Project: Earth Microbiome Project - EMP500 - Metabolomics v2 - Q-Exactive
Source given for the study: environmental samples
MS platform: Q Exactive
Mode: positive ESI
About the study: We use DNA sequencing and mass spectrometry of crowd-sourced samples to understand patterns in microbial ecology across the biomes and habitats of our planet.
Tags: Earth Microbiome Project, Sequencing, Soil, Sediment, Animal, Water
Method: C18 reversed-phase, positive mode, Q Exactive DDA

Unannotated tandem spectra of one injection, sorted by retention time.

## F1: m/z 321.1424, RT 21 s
Mz = [58.066,80.948,82.945,132.102,190.047,208.058,226.069,226.093,231.074,234.074,244.103,321.142];
relInt = [1,3,2,1,6,77,14,8,2,4,6,100];

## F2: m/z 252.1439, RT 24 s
Mz = [60.081,73.028,86.096,104.107,132.102,136.061,192.137,252.142];
relInt = [2,1,2,100,18,2,2,55];

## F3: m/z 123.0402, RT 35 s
Mz = [55.935,58.998,72.937,77.009,81.070,82.014,90.948,95.049,99.948,100.024,108.958,113.964,118.035,123.042];
relInt = [3,4,32,7,2,16,22,2,3,100,9,5,32,2];

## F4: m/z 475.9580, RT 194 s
Mz = [58.066,86.096,237.048,450.920,475.961];
relInt = [100,19,4,4,19];

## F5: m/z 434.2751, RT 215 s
Mz = [86.096,104.107,132.102,178.107,434.275];
relInt = [6,100,18,7,52];

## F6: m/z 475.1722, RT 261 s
Mz = [269.103,391.140,453.337,475.172];
relInt = [26,42,5,100];

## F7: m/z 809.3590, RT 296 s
Mz = [91.054,94.065,108.021,126.032,252.064,262.252,270.073,332.030,350.040,350.082,368.050,512.091,530.102,783.225];
relInt = [4,13,7,24,4,41,5,34,100,6,33,5,5,4];

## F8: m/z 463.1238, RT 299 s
Mz = [81.034,96.081,98.984,108.021,109.005,126.031,153.132,176.971,252.063,270.074,303.003,332.029,350.040,368.051];
relInt = [4,9,4,9,9,58,3,4,11,13,14,37,100,58];

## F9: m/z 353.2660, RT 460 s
Mz = [80.948,81.884,90.977,153.870,158.964,199.030,203.924,353.266];
relInt = [13,4,15,5,10,5,5,100];

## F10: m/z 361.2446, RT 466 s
Mz = [57.070,71.086,85.101,104.968,122.979,141.119,232.288,361.244];
relInt = [13,9,5,12,13,4,6,100];

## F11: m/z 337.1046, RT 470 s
Mz = [64.978,125.032,224.127,225.132,337.105];
relInt = [44,9,57,100,66];

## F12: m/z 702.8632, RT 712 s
Mz = [54.981,74.960,76.904,90.977,158.964,226.952,245.209,362.927,414.416,430.913];
relInt = [2,2,2,46,52,100,3,9,3,3];

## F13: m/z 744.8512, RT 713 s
Mz = [64.978,90.977,171.063,176.229,200.952,229.066,277.278,336.927,392.872,404.914];
relInt = [50,5,5,4,100,4,4,28,4,5];

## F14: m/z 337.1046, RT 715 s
Mz = [64.978,90.977,200.952,293.060,337.105];
relInt = [100,3,15,2,17];

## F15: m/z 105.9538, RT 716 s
Mz = [60.987,64.928,78.997,97.008,99.003];
relInt = [6,45,17,100,10];

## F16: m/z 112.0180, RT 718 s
Mz = [59.931,70.942,79.997,88.004,88.952,89.002,97.009,98.007,104.952,106.963,107.012];
relInt = [2,89,2,6,62,100,3,43,1,16,2];

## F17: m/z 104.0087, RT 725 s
Mz = [58.065,60.958,60.987,62.929,78.997,97.008,99.003];
relInt = [2,1,5,50,15,100,7];
